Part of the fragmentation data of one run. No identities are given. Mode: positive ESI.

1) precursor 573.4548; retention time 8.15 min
intense: 317.1718
moderate: 318.1766
faint: 111.0805 133.1051 158.1319 209.0804 244.1999 271.2985 277.1732 283.2682 291.1530 299.1309 315.1577 315.1897 319.1873 365.2742 538.9155 571.4509

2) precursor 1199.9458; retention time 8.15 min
intense: 140.0815 142.9438 193.1252 271.1446 301.2221 333.1680 434.3557 662.4417 826.0726 870.3920 1000.9842 1130.2411 1141.7894 1185.0073 1193.8820 1197.7886 1197.8364 1197.8934

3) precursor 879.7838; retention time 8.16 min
intense: 451.3549
moderate: 226.9561 308.1922 452.3542 469.3557 876.6570 877.4068 877.6118
faint: 308.1503 355.2609 453.3600 463.3834 565.2946 565.4253 597.4062 736.5458 808.5894 815.0696

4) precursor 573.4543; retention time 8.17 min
intense: 317.1721
moderate: 318.1748
faint: 167.1029 178.9132 319.1827 320.1955 433.3243

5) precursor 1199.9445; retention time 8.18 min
intense: 226.9571 1077.4888 1197.8646
moderate: 139.0220 191.0966 282.9670 309.1005 337.1800 469.3152 491.3691 573.4003 573.8893 613.4105 798.5627 1082.5923 1113.7883 1194.6172 1196.8271

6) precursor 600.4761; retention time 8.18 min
intense: 317.1723 345.2032
moderate: 173.1540 185.1344 214.1484 231.1935 255.1541 289.1129 318.1778 319.1869 345.2717 346.1991 362.9268 369.2674 371.2348 387.2742 597.3816 597.4557

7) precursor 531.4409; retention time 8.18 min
intense: 261.1445
moderate: 83.8778 129.0592 147.0382 164.9403 194.1213 195.0978 219.1034 226.9641 236.1353 262.1547 263.2008 277.1368 279.1831 515.3537 529.3867
faint: 217.0947 341.2967

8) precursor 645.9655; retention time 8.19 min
intense: 611.4235 611.9260 612.4231
moderate: 361.1955 443.3116 612.9321 613.4418 643.4610 644.4575
faint: 319.1910 361.2340 387.2180 393.2533 576.4504 577.8788 607.3720 610.4196 642.4689

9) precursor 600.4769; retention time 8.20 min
intense: 317.1728
moderate: 173.1531 233.1108 318.1726 345.2041 598.3784
faint: 115.1112 226.9530 231.1914 319.1796 319.2030 343.1394 346.2067 387.2806 387.2905 525.5240 597.4218 598.4324

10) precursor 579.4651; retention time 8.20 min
intense: 211.0978 577.4288
moderate: 156.0978 175.1086 179.0712 195.9930 222.1514 301.1356 301.1736 319.1992 320.1897 321.1727 443.3082 444.3095 488.3991 515.4029 535.5503 575.9200

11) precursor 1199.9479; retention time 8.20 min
intense: 151.0804 177.0851 207.1324 226.9527 244.1407 283.2713 349.0808 397.2102 618.4388 619.4395 694.4384 785.8400 863.5698 871.4417 1086.8289 1152.2340 1196.7684 1197.8396

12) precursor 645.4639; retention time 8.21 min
intense: 611.4246 611.9237
moderate: 361.1982 363.2428 612.4254 643.4555 643.9439 645.4730
faint: 249.1217 319.1770 361.2379 413.3143 443.3166 575.4205 612.9271 613.4354 641.5379 642.4612

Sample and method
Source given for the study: LapTop
Instrument: maXis
Study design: 47 runs from 96-well plate positions, measured on a maXis instrument.
Project: LapTop v2
